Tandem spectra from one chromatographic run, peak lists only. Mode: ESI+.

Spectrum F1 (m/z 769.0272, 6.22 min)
760.5732  1.000
759.5729  0.894
761.5711  0.565
184.0729  0.519
758.5672  0.366
185.0766  0.066
762.5812  0.041
186.0779  0.036

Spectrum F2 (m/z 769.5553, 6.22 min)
758.5691  1.000
184.0738  0.338
721.4736  0.175
760.5843  0.162
759.5734  0.152
761.5817  0.123
597.4843  0.113
762.5781  0.067
502.3319  0.054
575.4996  0.040
185.0750  0.034

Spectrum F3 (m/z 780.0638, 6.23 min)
758.5688  1.000
759.5727  0.924
184.0734  0.562
760.5737  0.301
185.0768  0.051

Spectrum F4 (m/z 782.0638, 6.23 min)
184.0736  1.000
780.5531  0.099
598.4852  0.093
758.5690  0.081
722.4811  0.080
759.5743  0.070
780.0691  0.039

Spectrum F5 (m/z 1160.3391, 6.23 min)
780.5523  1.000
758.5676  0.618
804.5515  0.370
1160.3253  0.330
782.5689  0.281
781.5585  0.143
759.5729  0.129
184.0730  0.106
721.4722  0.070
745.4843  0.065
784.6035  0.043
597.4766  0.037
722.4828  0.036
721.5000  0.035
782.6074  0.032
783.5709  0.032

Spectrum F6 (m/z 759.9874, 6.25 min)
184.0730  1.000
185.0758  0.344
757.1328  0.108
125.0002  0.086
184.9621  0.038
86.0979  0.038

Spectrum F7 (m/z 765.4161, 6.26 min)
624.5044  1.000
623.5015  0.137

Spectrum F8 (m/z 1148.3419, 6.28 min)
758.5701  1.000
780.5473  0.797
746.5740  0.188
184.0724  0.108
784.5711  0.101
747.5731  0.076
692.5499  0.051
597.5079  0.045
785.5860  0.041
1148.3564  0.031

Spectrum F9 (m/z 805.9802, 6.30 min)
785.5868  1.000
784.5833  0.969
184.0738  0.490
786.5903  0.085
185.0768  0.041

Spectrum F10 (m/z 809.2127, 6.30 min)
184.0740  1.000
125.0000  0.039

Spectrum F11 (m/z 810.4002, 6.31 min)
184.0734  1.000
185.0760  0.225
186.0778  0.058
125.0003  0.031

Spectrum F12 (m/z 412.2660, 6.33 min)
319.1934  1.000
320.2029  0.652
319.2152  0.227
86.0974  0.222
338.2126  0.200
321.2148  0.194
163.0183  0.166
339.2191  0.120
345.2188  0.040
337.2076  0.040
322.2039  0.039

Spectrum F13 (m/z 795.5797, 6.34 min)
784.5832  1.000
795.5816  0.256
184.0730  0.238
747.4925  0.171
623.5029  0.112
787.5922  0.093
786.5897  0.093
785.5875  0.072
788.5997  0.034

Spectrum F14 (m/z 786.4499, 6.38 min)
184.0731  1.000
185.0761  0.330
186.0773  0.111
784.0660  0.043
125.0000  0.042

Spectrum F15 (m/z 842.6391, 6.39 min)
784.5847  1.000
842.6321  0.207
184.0731  0.138

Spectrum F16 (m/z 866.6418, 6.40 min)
808.5834  1.000
184.0728  0.138

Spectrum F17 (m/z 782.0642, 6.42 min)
184.0729  1.000
772.5994  0.315
773.5897  0.175
753.6019  0.150
772.5585  0.128
758.5975  0.127
731.5927  0.111
760.5890  0.085
761.5936  0.070
753.5828  0.070
732.6085  0.069
782.0739  0.064
589.5202  0.050
759.5845  0.049
580.5355  0.049
778.5971  0.043
774.5983  0.043
773.5330  0.043
764.5312  0.042
694.5432  0.040
626.5146  0.038

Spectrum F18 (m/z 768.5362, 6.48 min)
579.5352  1.000
184.0738  0.278
185.0764  0.064
751.5485  0.058
627.5248  0.044
734.5687  0.033

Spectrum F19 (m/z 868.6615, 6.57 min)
810.5992  1.000
868.6492  0.199
184.0739  0.133

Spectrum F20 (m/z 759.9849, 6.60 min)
184.0734  1.000
185.0759  0.078

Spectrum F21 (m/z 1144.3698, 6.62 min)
760.5841  1.000
768.5890  0.469
761.5867  0.354
1144.3715  0.166
762.5908  0.113
184.0735  0.111
782.5674  0.093
744.5895  0.075
766.5793  0.066
767.5765  0.050
783.5760  0.039
734.5704  0.034

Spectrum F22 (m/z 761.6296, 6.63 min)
184.0731  1.000
185.0756  0.398
759.1411  0.203
125.0002  0.099
184.9624  0.082
497.3416  0.049
184.8499  0.042
86.0980  0.042
496.3392  0.034
578.5219  0.032

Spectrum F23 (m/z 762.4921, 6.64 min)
184.0733  1.000
185.0763  0.373
186.0775  0.140
760.1406  0.045
124.9998  0.040

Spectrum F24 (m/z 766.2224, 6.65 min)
625.5173  1.000
580.5380  0.626
184.0748  0.224
185.0731  0.143
760.5790  0.111
186.0757  0.083
579.5325  0.072
754.5497  0.067
761.5928  0.048
624.5083  0.035
760.6078  0.032

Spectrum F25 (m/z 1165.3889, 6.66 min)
760.5820  1.000
810.5986  0.519
184.0732  0.126
782.5673  0.082
761.5829  0.072
783.5686  0.055
784.5692  0.048
794.6055  0.045
808.5935  0.037
786.5900  0.033

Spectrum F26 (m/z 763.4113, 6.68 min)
184.0733  1.000
185.0767  0.342
186.0773  0.218
760.5854  0.116
748.5843  0.094
124.9994  0.039

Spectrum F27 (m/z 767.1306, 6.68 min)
625.5173  1.000
184.0731  0.420
760.5854  0.413
756.5870  0.256
581.5362  0.176
626.5234  0.083
763.5963  0.060
341.3030  0.058
504.3392  0.051
577.5105  0.045
748.5909  0.042

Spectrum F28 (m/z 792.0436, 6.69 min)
184.0722  1.000
733.6229  0.389
786.5926  0.351
606.5431  0.191
780.5817  0.171
787.6037  0.158
768.5844  0.156
792.0518  0.149
732.4923  0.126
783.5733  0.114
733.5068  0.103
651.5239  0.101
772.6152  0.098
606.5667  0.095
770.6129  0.094
185.0728  0.089
788.6027  0.083
385.2767  0.083
186.0784  0.069
732.5319  0.069
760.6127  0.066
788.5908  0.059

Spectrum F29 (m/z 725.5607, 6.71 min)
362.2772  1.000
361.2732  0.617
584.5131  0.565
364.2610  0.541
365.2661  0.528
707.5206  0.091
485.2837  0.084
484.2836  0.074
203.1793  0.051
279.2680  0.046
723.1911  0.044
280.2719  0.043
266.2853  0.042
270.2304  0.035
583.5156  0.034
269.2295  0.032

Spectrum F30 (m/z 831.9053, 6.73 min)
811.5983  1.000
810.5983  0.891
184.0733  0.346

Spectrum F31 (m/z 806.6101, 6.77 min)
786.6002  1.000
184.0727  0.868
502.3261  0.087
506.3611  0.086
503.3287  0.084
603.5397  0.072
504.3345  0.055
507.3640  0.049
766.4649  0.041
663.9388  0.038
664.4438  0.036
787.6014  0.036
784.5924  0.033

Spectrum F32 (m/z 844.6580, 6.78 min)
786.5960  1.000
184.0731  0.144

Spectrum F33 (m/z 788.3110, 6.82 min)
184.0732  1.000
185.0763  0.207
124.9999  0.054
785.0651  0.033

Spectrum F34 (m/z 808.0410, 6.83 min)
787.6022  1.000
786.5987  0.909
184.0733  0.554
788.6051  0.210
185.0768  0.057

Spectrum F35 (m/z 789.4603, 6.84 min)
184.0732  1.000
185.0760  0.318
186.0775  0.200
786.6001  0.154
774.5990  0.144
124.9993  0.040

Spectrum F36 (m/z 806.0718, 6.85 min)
806.0753  1.000
502.3309  0.168
506.3614  0.138
603.5368  0.062
503.3320  0.051
184.0726  0.049
663.9381  0.048
507.3644  0.034
604.5399  0.033
663.4365  0.028
765.4686  0.019
786.6060  0.019
664.2647  0.015
787.6014  0.015
665.9608  0.014
443.2536  0.013
786.5820  0.013
185.0790  0.012
665.4584  0.011
447.2867  0.011
766.4640  0.009
502.2576  0.008

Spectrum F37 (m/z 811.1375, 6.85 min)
184.0735  1.000
124.9999  0.041
807.9943  0.032

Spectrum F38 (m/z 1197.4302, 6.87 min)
786.5999  1.000
787.6034  0.894
788.6054  0.242
184.0728  0.060

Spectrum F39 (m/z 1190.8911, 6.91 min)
786.6011  1.000
1190.8828  0.967
787.6026  0.511
808.5826  0.433
774.5996  0.327
809.5873  0.183
775.6012  0.135
184.0729  0.079
809.6490  0.059
720.5860  0.054
788.6260  0.034
744.5850  0.033

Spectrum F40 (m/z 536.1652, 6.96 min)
281.0517  1.000
536.1680  0.732
503.1063  0.378
415.0362  0.302
519.1390  0.254
326.9662  0.175
299.0625  0.168
341.0180  0.139
147.0652  0.124
221.0844  0.079
149.0447  0.064
223.0643  0.038
265.0202  0.034

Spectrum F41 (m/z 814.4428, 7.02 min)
184.0740  1.000
185.0768  0.251
186.0778  0.081
812.0040  0.045

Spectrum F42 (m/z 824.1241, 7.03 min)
812.6111  1.000
813.6201  0.692
184.0734  0.632
775.5250  0.138
776.5256  0.113
651.5281  0.110
185.0768  0.062
652.5297  0.055
528.3478  0.037
794.6099  0.036

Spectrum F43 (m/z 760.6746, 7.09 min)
184.0736  1.000
185.0764  0.209
742.6263  0.063
758.1914  0.038

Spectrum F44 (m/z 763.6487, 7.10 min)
184.0732  1.000
185.0764  0.404
761.1517  0.116
125.0001  0.044

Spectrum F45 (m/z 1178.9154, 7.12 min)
1178.9019  1.000
788.6105  0.260
762.6022  0.117
763.6017  0.116
796.6176  0.095
781.6257  0.091
797.6293  0.080
785.6519  0.074
807.6220  0.072
759.6375  0.071
786.6507  0.057
784.6028  0.055
764.6094  0.046
772.6262  0.043
785.5786  0.039
810.5773  0.036
782.6318  0.035
760.6176  0.034
184.0736  0.031
764.5829  0.030
800.6246  0.027
797.6074  0.027

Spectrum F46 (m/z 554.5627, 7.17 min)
536.5316  1.000
265.2717  0.457
264.2683  0.281
266.2747  0.228
518.5204  0.098
283.2816  0.060
253.2712  0.039
284.2850  0.034
282.2775  0.032
506.5178  0.031

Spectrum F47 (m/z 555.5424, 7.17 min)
537.5335  1.000
265.2709  0.398
266.2756  0.314
264.2692  0.160
555.5413  0.152
267.2779  0.096
519.5185  0.089
535.5311  0.083
283.2853  0.057
284.2856  0.052
253.2681  0.047
536.5244  0.043
507.5197  0.037
252.2631  0.032
254.2732  0.030

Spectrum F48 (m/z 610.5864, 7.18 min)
610.5850  1.000
59.0624  0.175
575.4969  0.142
534.5237  0.052
593.5037  0.043
312.2593  0.042
338.2801  0.042
339.2785  0.032
337.2696  0.028
313.2647  0.020
264.2698  0.020
608.6152  0.016
552.5333  0.013
592.5512  0.011
593.4698  0.009
311.2591  0.008

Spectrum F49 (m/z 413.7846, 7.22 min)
321.2073  1.000
413.7835  0.868
339.2197  0.520
323.2260  0.252
163.0183  0.104
86.0954  0.056
341.2360  0.033

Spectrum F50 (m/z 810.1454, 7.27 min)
788.6182  1.000
184.0735  0.832
807.6351  0.645
808.6274  0.559
786.6727  0.475
750.5597  0.439
785.6451  0.410
626.5658  0.262
650.5950  0.218
749.5496  0.218
789.6209  0.214
748.5601  0.206
810.1481  0.203
807.5873  0.189
775.5745  0.186
774.5770  0.172
651.5853  0.146
808.5485  0.081
625.5649  0.071
786.6353  0.051
651.5673  0.049
786.6509  0.040

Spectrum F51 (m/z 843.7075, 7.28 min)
785.6489  1.000
843.7014  0.189
184.0737  0.168

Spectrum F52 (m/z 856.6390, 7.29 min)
856.6401  1.000
798.6309  0.206
184.0733  0.122
796.6224  0.011
753.5204  0.009
796.6016  0.008
853.8431  0.006

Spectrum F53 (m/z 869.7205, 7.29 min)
811.6671  1.000
184.0731  0.151
869.7209  0.142

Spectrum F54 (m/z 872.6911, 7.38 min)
814.6286  1.000
184.0729  0.293
439.2681  0.118
219.1735  0.070
785.6525  0.065
855.6070  0.054
799.5460  0.032

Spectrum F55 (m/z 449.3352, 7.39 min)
59.0634  1.000
449.3340  0.878
419.3148  0.288
410.3064  0.071
162.9490  0.056
250.2524  0.056

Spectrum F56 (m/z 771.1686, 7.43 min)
711.5204  1.000
184.0734  0.454
629.5837  0.430
629.6343  0.350
608.9780  0.317
629.6086  0.309
611.5889  0.291
594.9368  0.183
683.0264  0.140
629.5413  0.121
460.9548  0.115
629.5253  0.081
265.2727  0.079
207.0324  0.046
682.9932  0.042
221.0848  0.040
565.5630  0.038
362.3047  0.031

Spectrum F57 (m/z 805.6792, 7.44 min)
805.6729  1.000
184.0733  0.218
747.6052  0.015
746.5979  0.014
664.5710  0.012
185.0784  0.008
796.6323  0.007

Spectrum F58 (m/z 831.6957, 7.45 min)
831.6920  1.000
773.6503  0.301
184.0733  0.258

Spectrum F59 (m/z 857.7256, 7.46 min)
799.6649  1.000
184.0726  0.157
797.6372  0.074

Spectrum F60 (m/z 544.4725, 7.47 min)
355.2842  1.000
383.3148  0.681
327.2516  0.084
155.1424  0.064
127.1130  0.038

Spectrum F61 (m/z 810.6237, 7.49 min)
184.0729  1.000
799.6636  0.870
792.6611  0.433
751.5719  0.257
762.5715  0.246
627.5281  0.199
751.5283  0.156
807.9940  0.140
638.5801  0.111
630.6135  0.093
627.5857  0.091
605.5534  0.079
630.5993  0.067
612.5910  0.055
750.5792  0.051

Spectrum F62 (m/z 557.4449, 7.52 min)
557.4521  1.000
59.0632  0.293
413.2715  0.099
89.0620  0.014

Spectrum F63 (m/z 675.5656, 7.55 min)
675.5640  1.000
59.0630  0.261
640.6306  0.042
617.1852  0.022
429.3710  0.010
615.1611  0.008

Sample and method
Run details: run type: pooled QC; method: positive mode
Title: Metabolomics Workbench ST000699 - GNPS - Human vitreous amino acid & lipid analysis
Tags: Metabolomics Workbench, ST000699, MS analysis
